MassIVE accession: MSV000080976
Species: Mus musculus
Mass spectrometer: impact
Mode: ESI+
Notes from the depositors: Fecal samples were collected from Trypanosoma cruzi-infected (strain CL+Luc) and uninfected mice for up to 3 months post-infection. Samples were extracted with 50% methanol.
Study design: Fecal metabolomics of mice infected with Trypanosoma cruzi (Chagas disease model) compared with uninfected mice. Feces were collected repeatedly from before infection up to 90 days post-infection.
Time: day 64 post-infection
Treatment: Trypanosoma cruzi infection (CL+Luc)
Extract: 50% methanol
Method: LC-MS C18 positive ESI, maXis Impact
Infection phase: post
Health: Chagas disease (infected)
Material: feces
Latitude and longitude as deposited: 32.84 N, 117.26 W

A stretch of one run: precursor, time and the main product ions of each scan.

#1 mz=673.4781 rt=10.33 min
117.0957 68
175.1373 57
347.2072 38
380.2488 39
388.2463 47
389.2534 73
405.2471 56
409.2704 50
417.2654 65
438.2892 50
446.2870 70
447.2951 100
463.2887 50
467.3103 38
475.3105 57
504.3296 56
505.3359 92
521.3305 37
563.3773 77
579.3755 41
621.4204 69
637.4147 51

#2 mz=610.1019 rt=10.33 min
117.0961 48
175.1367 27
186.1285 22
313.2016 33
331.2124 32
351.2289 24
371.2417 27
380.2494 48
389.2530 92
409.2692 51
438.2892 52
438.7941 23
447.2949 100
448.2992 29
467.3117 49
467.8120 20
496.3320 32
505.3366 79
506.3397 22
525.3543 28
563.3774 79
564.3822 29

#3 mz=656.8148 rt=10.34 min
115.0802 36
117.0960 93
157.1268 41
175.1372 81
233.1775 50
313.2021 43
361.2228 41
389.2540 80
395.2534 42
409.2698 51
419.2644 74
424.2729 46
447.2950 100
453.2979 41
477.3045 60
482.3163 38
505.3370 81
535.3464 58
563.3770 78
593.3893 51
621.4172 76
651.4279 62

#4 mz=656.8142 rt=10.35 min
99.0855 38
115.0795 38
117.0957 96
157.1266 37
175.1372 78
361.2220 48
389.2525 72
395.2540 47
409.2708 41
419.2645 59
424.2753 43
438.2907 39
447.2959 100
453.2951 52
477.3046 57
482.3168 42
505.3359 78
535.3456 50
563.3789 66
593.3883 60
621.4192 69
651.4296 63

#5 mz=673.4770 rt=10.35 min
117.0962 52
175.1367 43
347.2074 33
380.2496 38
388.2458 43
389.2527 64
405.2482 42
409.2701 47
417.2672 50
438.2914 43
446.2867 57
447.2944 100
463.2893 42
475.3091 52
504.3309 43
505.3361 77
521.3311 31
533.3510 31
563.3790 61
579.3715 31
621.4190 71
637.4141 42

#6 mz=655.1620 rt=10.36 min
117.0961 95
175.1371 61
233.1786 45
361.2223 49
389.2540 81
395.2542 38
409.2704 36
419.2638 62
424.2770 46
438.2905 39
447.2954 100
453.2967 51
467.3109 35
477.3045 60
482.3192 41
505.3354 75
535.3478 47
563.3776 64
593.3873 48
621.4197 71
651.4298 63
652.4388 39

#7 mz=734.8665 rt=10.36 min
87.0494 33
99.0856 51
115.0805 49
117.0959 100
133.0909 45
157.1271 57
175.1375 83
233.1778 58
389.2534 31
432.2721 28
447.2950 32
477.3091 29
497.3208 27
505.3378 35
535.3458 28
563.3772 29
621.4196 30
679.4577 31
709.4747 28
731.1537 29
731.4857 49
731.8227 46

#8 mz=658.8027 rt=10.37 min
117.0959 58
175.1370 54
361.2236 39
366.2336 34
389.2534 66
395.2532 47
409.2697 52
419.2636 60
424.2737 46
438.2909 41
447.2949 100
453.2959 61
467.3114 44
477.3058 44
482.3165 57
505.3352 70
511.3362 38
535.3461 37
563.3784 70
593.3876 44
621.4203 66
651.4308 55

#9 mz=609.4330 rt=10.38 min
117.0960 46
175.1373 30
313.2008 25
331.2114 27
351.2280 24
371.2435 22
380.2482 35
389.2529 74
390.2560 18
409.2679 41
409.7696 17
438.2894 45
447.2943 100
448.2965 21
467.3105 36
467.8122 17
496.3321 31
505.3353 71
506.3381 22
525.3507 18
563.3771 74
564.3806 23

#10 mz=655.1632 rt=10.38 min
117.0958 95
157.1260 46
175.1367 80
233.1781 45
361.2213 48
389.2524 90
395.2527 53
409.2689 51
419.2629 77
424.2742 62
438.2895 45
447.2942 100
453.2951 64
477.3040 66
482.3151 47
505.3354 98
535.3453 57
563.3781 78
593.3870 70
621.4182 97
651.4291 89
652.4399 54

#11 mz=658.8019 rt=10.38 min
117.0961 65
175.1373 53
361.2228 48
380.2483 49
389.2526 73
395.2521 47
409.2687 53
419.2628 64
424.2733 59
438.2902 43
447.2934 100
453.2943 56
467.3102 49
477.3033 57
482.3150 52
505.3348 75
511.3371 39
535.3450 44
563.3770 71
593.3879 47
621.4199 73
651.4301 70

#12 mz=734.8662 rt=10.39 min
99.0853 35
115.0800 24
117.0955 100
133.0908 35
157.1260 51
175.1365 61
186.1287 23
233.1790 44
389.2529 29
433.2778 28
447.2928 35
483.3064 31
505.3355 39
563.3750 36
595.3663 24
621.4178 44
653.4089 24
679.4572 40
711.4481 31
731.1519 31
731.4868 35
731.8206 23

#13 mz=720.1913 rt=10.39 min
87.0502 34
99.0853 35
115.0801 42
117.0954 100
133.0910 33
157.1270 45
175.1375 72
186.1279 28
233.1794 38
389.2523 30
433.2775 29
447.2932 39
463.2879 29
477.3057 28
505.3342 36
563.3765 31
621.4183 29
695.4543 29
709.4715 33
716.8126 41
717.1489 47
717.4833 29

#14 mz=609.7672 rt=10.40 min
117.0956 43
175.1369 27
313.2008 34
331.2111 26
351.2270 23
371.2431 29
380.2477 40
389.2521 77
390.2557 19
409.2704 50
438.2896 39
438.7913 22
447.2938 100
448.2979 22
467.3092 42
467.8142 23
496.3323 25
505.3366 69
506.3383 23
525.3525 19
563.3780 72
564.3811 20

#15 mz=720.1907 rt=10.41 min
87.0491 30
99.0853 45
115.0798 38
117.0954 100
133.0910 38
157.1264 55
175.1364 73
233.1774 41
389.2528 35
433.2757 27
439.2793 27
447.2936 49
461.2942 27
491.3184 28
505.3333 39
563.3751 41
621.4152 39
665.4427 27
679.4567 38
716.4786 32
716.8120 42
717.1453 44

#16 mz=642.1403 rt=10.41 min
99.0853 41
117.0959 91
157.1248 44
175.1366 72
186.1289 39
233.1777 48
375.2359 59
389.2527 89
402.2608 44
409.2690 46
431.2810 59
433.2772 85
447.2930 100
460.3015 48
467.3130 51
489.3181 54
491.3197 75
505.3337 100
549.3596 65
563.3749 85
607.4036 66
621.4178 78

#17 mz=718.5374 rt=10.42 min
99.0859 43
115.0805 48
117.0961 100
133.0912 34
151.0899 32
157.1263 46
175.1366 81
233.1783 43
377.2173 30
389.2522 42
409.2697 30
447.2929 64
461.2921 41
505.3361 52
519.3343 36
563.3747 49
621.4186 50
667.4278 31
679.4600 51
716.1412 56
716.4787 78
716.8131 69

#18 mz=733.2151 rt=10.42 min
99.0859 43
117.0958 100
133.0908 44
157.1263 54
175.1362 74
233.1787 48
389.2510 66
409.2697 38
425.2629 40
447.2937 67
454.2855 40
483.3049 41
505.3337 69
541.3474 47
563.3757 60
621.4206 69
653.4086 44
679.4588 50
711.4510 41
730.8179 84
731.1517 95
731.4861 65

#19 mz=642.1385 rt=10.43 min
117.0954 83
157.1261 37
175.1368 60
375.2361 54
380.2494 33
389.2522 78
402.2603 44
409.2693 42
431.2821 38
433.2781 79
438.2926 37
447.2943 100
460.3027 48
489.3206 37
491.3221 63
505.3353 79
518.3445 31
549.3624 55
563.3771 66
607.4015 55
621.4169 84
622.4240 29

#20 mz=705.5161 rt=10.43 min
99.0854 39
115.0804 29
117.0960 100
157.1265 50
175.1371 73
233.1784 30
389.2521 37
395.2522 27
424.2751 27
447.2943 51
477.3037 32
505.3333 36
549.3636 28
563.3792 28
593.3853 26
621.4146 33
651.4301 33
665.4406 26
679.4602 35
681.4432 30
702.1393 31
702.4757 42

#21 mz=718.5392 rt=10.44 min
99.0853 42
117.0960 100
157.1259 52
175.1368 83
233.1774 58
389.2521 58
409.2693 44
432.2720 55
438.2875 42
447.2952 73
461.2919 51
490.3148 45
505.3341 68
519.3331 41
563.3764 62
609.3845 42
621.4152 55
667.4243 45
679.4605 67
716.1442 89
716.4739 97
716.8113 82

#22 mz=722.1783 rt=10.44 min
99.0856 57
117.0960 98
157.1265 55
175.1373 85
186.1273 53
377.2171 55
389.2529 79
403.2504 67
409.2697 54
432.2712 72
435.2576 52
438.2902 53
447.2951 100
461.2930 95
467.3099 59
490.3140 74
505.3351 86
519.3328 75
563.3768 90
609.3809 51
621.4188 77
679.4613 81

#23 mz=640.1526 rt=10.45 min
117.0957 74
157.1263 35
175.1367 59
233.1778 32
373.2395 33
375.2375 52
389.2528 76
402.2622 38
409.2681 41
431.2798 55
433.2782 74
438.2899 38
447.2945 100
460.3032 46
467.3108 32
489.3210 39
491.3208 64
505.3357 86
549.3617 56
563.3760 67
607.4031 55
621.4194 75

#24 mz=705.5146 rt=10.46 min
99.0854 50
115.0802 30
117.0957 100
157.1264 41
175.1369 73
233.1783 36
389.2517 49
433.2783 29
438.2892 31
439.2814 38
446.2878 29
447.2940 60
449.2750 33
505.3344 54
507.3159 31
563.3766 54
565.3594 32
621.4206 49
623.3994 34
679.4610 55
681.4430 38
702.4742 32

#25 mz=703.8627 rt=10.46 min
99.0857 38
117.0958 100
133.0909 33
157.1274 40
175.1367 81
233.1779 49
389.2516 51
391.2323 36
409.2681 34
447.2946 63
449.2740 32
468.3032 42
497.3220 35
505.3343 48
563.3768 44
621.4184 54
623.4001 33
679.4619 47
681.4398 38
701.4685 41
701.8013 55
702.1360 44

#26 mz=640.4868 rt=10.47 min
117.0958 82
157.1262 34
175.1374 55
373.2403 40
375.2391 65
380.2503 39
389.2540 77
402.2617 44
409.2686 49
431.2817 51
433.2779 81
438.2916 40
447.2945 100
460.3036 52
467.3114 31
489.3227 44
491.3202 72
505.3365 85
549.3612 60
563.3766 68
607.4033 71
621.4181 78

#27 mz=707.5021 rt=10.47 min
99.0853 43
117.0963 100
157.1267 48
175.1376 69
381.2411 48
389.2529 73
391.2326 43
409.2696 59
410.2608 58
438.2875 55
439.2798 61
447.2951 90
467.3101 49
468.3017 68
497.3249 58
505.3339 77
526.3453 50
563.3751 75
621.4171 66
623.3987 51
679.4618 67
681.4413 45

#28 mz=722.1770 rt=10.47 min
117.0961 96
133.0907 45
175.1374 67
377.2173 54
380.2480 46
389.2538 76
403.2526 44
409.2684 63
432.2722 72
435.2566 48
438.2887 62
447.2943 100
461.2938 72
467.3104 52
490.3154 77
505.3367 76
519.3366 54
548.3561 53
563.3774 75
621.4188 72
667.4275 51
679.4602 72

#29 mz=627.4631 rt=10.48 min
117.0960 46
175.1369 41
313.2019 31
331.2102 26
351.2272 22
371.2439 27
380.2484 35
389.2534 70
409.2701 48
438.2910 38
438.7948 24
447.2949 100
448.2974 22
467.3117 36
496.3346 32
505.3354 81
506.3392 22
525.3528 22
563.3776 69
564.3820 22
621.4189 85
622.4207 27

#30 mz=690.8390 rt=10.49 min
99.0858 44
115.0807 38
117.0957 100
157.1272 49
175.1369 95
233.1788 50
389.2551 54
405.2481 54
433.2782 39
438.2885 40
446.2876 52
447.2944 82
463.2889 46
475.3064 39
505.3365 65
521.3314 46
563.3791 68
579.3753 48
621.4196 59
637.4122 45
679.4619 67
687.7964 40

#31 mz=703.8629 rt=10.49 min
117.0960 100
157.1264 41
175.1379 74
233.1783 45
389.2540 53
391.2339 44
410.2605 45
438.2898 47
439.2815 51
447.2948 69
468.3009 44
497.3222 41
505.3344 66
526.3406 39
563.3774 49
621.4210 58
623.3987 41
679.4610 62
681.4411 45
701.4687 60
701.8011 63
702.1380 48

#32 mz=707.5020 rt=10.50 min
117.0960 93
175.1371 76
380.2488 58
381.2393 51
389.2525 88
409.2690 74
410.2598 83
438.2910 70
439.2813 77
447.2941 100
449.2746 51
467.3084 64
468.3018 80
497.3228 87
497.8212 50
505.3366 92
526.3464 62
563.3793 81
621.4193 91
623.3990 50
679.4596 90
681.4446 72

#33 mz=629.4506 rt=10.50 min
117.0957 45
175.1370 37
313.2011 37
331.2114 30
351.2282 27
371.2433 25
380.2481 51
389.2526 84
409.2696 54
409.7721 26
438.2901 61
438.7943 27
447.2960 100
448.2997 26
467.3111 53
467.8136 26
496.3320 38
505.3363 88
525.3541 30
563.3777 66
621.4189 80
622.4223 25

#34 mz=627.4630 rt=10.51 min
117.0955 47
175.1368 35
313.2020 26
331.2119 27
351.2292 23
380.2485 39
389.2533 79
409.2701 51
438.2887 50
438.7932 27
447.2952 100
448.2982 24
467.3107 41
467.8134 25
496.3315 36
505.3368 85
506.3395 25
525.3533 25
563.3779 86
564.3808 26
621.4191 86
622.4236 31

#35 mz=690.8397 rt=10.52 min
99.0857 37
117.0960 100
157.1270 37
175.1374 75
233.1778 44
389.2529 63
405.2482 56
409.2695 38
417.2662 43
438.2896 38
446.2865 40
447.2950 88
463.2888 50
475.3068 45
504.3275 38
505.3352 75
521.3315 45
563.3776 70
579.3712 45
621.4182 63
637.4129 55
679.4623 68

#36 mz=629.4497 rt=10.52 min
117.0960 46
175.1378 39
313.2032 38
331.2123 28
351.2279 32
371.2438 31
380.2492 48
389.2534 75
409.2693 62
409.7719 26
438.2901 60
438.7922 26
447.2949 100
448.2996 28
467.3117 60
496.3310 40
505.3356 85
525.3522 30
563.3777 77
564.3807 27
621.4193 81
622.4214 28

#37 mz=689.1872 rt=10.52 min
117.0958 100
157.1262 57
175.1377 80
233.1787 48
388.2448 43
389.2528 61
405.2495 53
409.2710 39
417.2671 47
438.2906 44
446.2877 55
447.2945 87
463.2892 60
475.3085 50
504.3295 41
505.3359 76
521.3333 38
533.3494 40
563.3784 72
621.4177 66
637.4129 49
679.4609 65

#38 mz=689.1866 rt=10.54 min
99.0856 42
117.0959 100
157.1271 47
175.1372 68
233.1781 43
388.2460 38
389.2533 64
405.2480 45
417.2652 41
438.2881 44
446.2863 51
447.2938 79
463.2894 55
475.3090 44
504.3290 44
505.3359 76
521.3317 39
563.3773 62
579.3725 44
621.4192 65
637.4147 52
679.4600 72

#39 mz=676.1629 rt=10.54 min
99.0858 45
117.0958 100
157.1257 46
175.1375 75
233.1783 42
361.2220 42
389.2544 68
395.2547 46
409.2689 47
419.2631 79
424.2732 64
438.2903 46
447.2939 96
453.2968 42
477.3053 54
482.3163 48
505.3369 93
535.3461 48
563.3781 67
593.3896 52
621.4191 73
651.4272 64

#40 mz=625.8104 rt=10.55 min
117.0955 41
175.1367 33
313.2012 31
331.2114 26
351.2269 23
371.2438 24
380.2492 40
389.2537 73
409.2703 49
409.7716 25
438.2901 55
438.7926 28
447.2945 100
467.3118 46
467.8139 22
496.3324 37
505.3354 86
506.3397 22
525.3531 24
563.3777 73
621.4193 80
622.4241 29

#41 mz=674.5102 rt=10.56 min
117.0961 100
157.1259 47
175.1370 78
233.1775 43
361.2221 44
389.2535 66
395.2547 39
409.2679 44
419.2629 65
424.2762 44
438.2918 40
447.2948 90
453.2977 48
477.3053 68
482.3184 50
505.3353 64
511.3370 50
535.3455 48
563.3792 65
593.3866 46
621.4175 72
651.4308 57

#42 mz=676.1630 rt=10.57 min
99.0859 44
117.0956 100
157.1262 52
175.1368 83
233.1782 47
361.2222 48
389.2531 69
395.2548 42
419.2644 78
424.2750 54
438.2891 43
447.2945 95
453.2970 55
477.3056 67
482.3168 47
505.3364 84
511.3362 46
535.3467 62
563.3746 74
593.3885 65
621.4181 80
651.4295 68

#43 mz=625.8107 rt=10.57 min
117.0963 47
175.1368 36
313.2008 27
331.2128 30
351.2271 22
371.2433 21
380.2483 37
389.2525 72
409.2691 39
409.7718 24
438.2891 50
438.7935 26
447.2932 100
448.2982 23
467.3117 45
496.3330 32
505.3355 76
525.3512 23
563.3769 72
564.3784 22
621.4189 77
622.4225 28

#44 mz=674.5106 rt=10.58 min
117.0959 97
157.1265 48
175.1371 77
233.1787 50
361.2218 49
389.2527 74
395.2547 51
409.2711 56
419.2638 78
424.2737 51
438.2921 49
447.2941 100
453.2965 67
477.3034 66
482.3141 53
505.3365 85
511.3365 40
535.3484 60
563.3772 76
593.3876 52
621.4186 81
651.4285 69

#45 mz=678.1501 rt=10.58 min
117.0954 82
175.1371 61
361.2216 47
366.2335 51
380.2474 49
389.2531 78
395.2537 54
409.2692 69
419.2631 66
424.2736 84
438.2910 60
447.2943 100
453.2950 77
467.3120 51
477.3047 55
482.3154 64
505.3364 79
511.3372 56
563.3772 69
593.3872 57
621.4197 77
651.4292 67

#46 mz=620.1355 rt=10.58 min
99.0863 19
117.0958 56
157.1264 22
175.1366 35
233.1785 25
313.2021 22
331.2111 24
351.2266 26
371.2429 21
380.2493 32
389.2526 65
409.2679 40
438.2887 45
438.7913 23
447.2943 100
448.2970 21
467.3106 36
467.8143 23
496.3329 22
505.3350 78
506.3411 24
563.3759 53

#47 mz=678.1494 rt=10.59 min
117.0955 89
175.1366 54
361.2222 54
380.2486 49
389.2536 72
395.2544 65
409.2709 61
419.2628 74
424.2748 74
438.2910 65
447.2950 100
453.2962 69
467.3113 58
477.3053 59
482.3163 73
505.3369 79
511.3376 55
535.3469 52
563.3766 69
593.3887 51
621.4200 82
651.4302 69

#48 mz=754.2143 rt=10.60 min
87.0496 24
99.0854 35
115.0802 25
117.0964 100
133.0902 27
157.1263 45
175.1374 64
233.1791 32
389.2552 34
425.2660 24
447.2936 31
454.2827 22
483.3048 23
505.3363 36
563.3757 34
621.4179 27
679.4614 36
711.4568 32
723.4865 22
737.5017 29
750.4986 26
750.8364 23

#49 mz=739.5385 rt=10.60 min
87.0500 41
99.0851 51
115.0801 54
117.0964 97
133.0912 42
157.1264 66
175.1365 100
233.1798 60
389.2518 38
446.2888 33
447.2972 45
504.3313 33
505.3333 43
621.4147 32
651.4304 35
679.4633 35
695.4572 35
735.8236 35
736.1620 41
736.5000 72
736.8299 34
737.5021 46

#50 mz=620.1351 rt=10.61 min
99.0861 28
115.0808 24
117.0961 62
175.1373 59
233.1785 28
313.2016 25
331.2133 22
351.2281 24
371.2455 18
380.2498 38
389.2529 74
409.2686 50
409.7723 20
438.2906 47
438.7919 21
447.2946 100
448.2965 26
467.3121 35
496.3322 34
505.3372 78
525.3553 23
563.3751 56

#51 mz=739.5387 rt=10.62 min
87.0493 30
99.0855 59
115.0805 44
117.0955 100
133.0910 36
157.1267 36
175.1363 73
233.1772 38
389.2524 26
447.2941 36
461.2932 29
505.3326 38
519.3334 33
563.3759 37
621.4208 32
667.4259 27
679.4601 41
725.4680 26
735.8253 26
736.1600 37
736.4976 32
737.5018 41

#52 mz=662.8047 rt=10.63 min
99.0857 48
117.0960 88
157.1263 44
175.1364 54
373.2408 37
375.2383 55
389.2548 65
402.2614 52
409.2699 50
431.2822 61
433.2789 85
438.2904 60
447.2938 100
460.3021 68
467.3107 39
489.3232 47
491.3208 69
505.3366 76
549.3611 49
563.3780 85
607.4028 71
621.4173 72

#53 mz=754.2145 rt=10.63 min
87.0493 32
99.0849 42
115.0803 37
117.0958 100
133.0907 32
157.1267 41
175.1372 84
177.1172 31
233.1783 42
389.2547 42
409.2708 32
425.2651 35
447.2946 62
483.3061 35
505.3326 54
512.3270 38
563.3774 41
621.4203 54
653.4094 37
679.4616 49
711.4520 35
737.4999 40

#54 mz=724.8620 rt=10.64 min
87.0503 35
99.0852 41
115.0798 50
117.0959 100
157.1264 59
175.1365 84
233.1786 34
389.2524 33
419.2638 49
424.2746 47
447.2947 41
477.3053 51
505.3359 39
535.3462 39
593.3894 35
651.4327 39
679.4597 36
681.4381 34
709.4723 53
721.4840 60
721.8210 81
722.1558 43

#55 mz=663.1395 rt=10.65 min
117.0958 82
175.1376 54
373.2424 46
375.2369 62
380.2498 41
389.2528 78
402.2614 64
409.2717 69
431.2839 70
433.2806 83
438.2903 56
447.2957 100
460.3044 64
467.3138 54
489.3229 55
491.3212 70
505.3353 90
518.3468 42
549.3630 62
563.3808 74
607.4050 66
621.4197 91

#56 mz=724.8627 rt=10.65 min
99.0855 41
115.0793 36
117.0961 100
157.1271 57
175.1382 78
233.1790 48
389.2545 35
433.2790 29
447.2959 43
468.2996 33
477.3059 29
482.3182 29
505.3380 35
535.3469 29
621.4202 41
623.4029 30
651.4330 29
679.4619 34
681.4426 33
709.4696 38
721.4877 44
721.8182 39

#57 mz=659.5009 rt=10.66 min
117.0961 97
175.1373 81
375.2379 52
380.2493 42
389.2533 75
402.2636 45
409.2705 50
431.2815 62
433.2798 88
438.2899 51
447.2943 100
460.3047 63
467.3123 45
489.3241 54
491.3217 73
496.3317 39
505.3364 85
518.3459 40
549.3616 66
563.3790 70
607.4047 70
621.4202 72

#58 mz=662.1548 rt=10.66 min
117.0960 74
175.1373 66
233.1789 34
375.2375 55
389.2531 67
402.2621 47
409.2693 50
431.2824 66
433.2798 77
438.2905 62
447.2948 100
460.3025 49
460.8063 34
467.3116 40
489.3235 46
491.3209 64
505.3360 86
518.3455 38
549.3619 58
563.3780 79
607.4063 68
621.4199 72

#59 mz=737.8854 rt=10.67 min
99.0852 47
117.0959 100
157.1272 37
175.1377 78
233.1795 47
389.2552 55
409.2709 37
432.2738 43
447.2919 70
461.2943 61
490.3145 50
505.3376 57
519.3375 36
548.3578 43
563.3794 52
621.4207 55
667.4255 44
679.4637 59
725.4662 37
735.4924 63
735.8282 64
736.1581 61

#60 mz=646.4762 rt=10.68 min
117.0965 58
175.1371 48
233.1776 26
313.2038 31
380.2496 44
389.2540 74
409.2700 57
438.2922 49
438.7921 31
447.2954 100
448.2973 26
467.3126 39
467.8127 25
496.3325 36
505.3382 74
525.3527 26
563.3789 82
564.3838 26
621.4218 75
622.4235 31
643.4410 39
643.7750 29
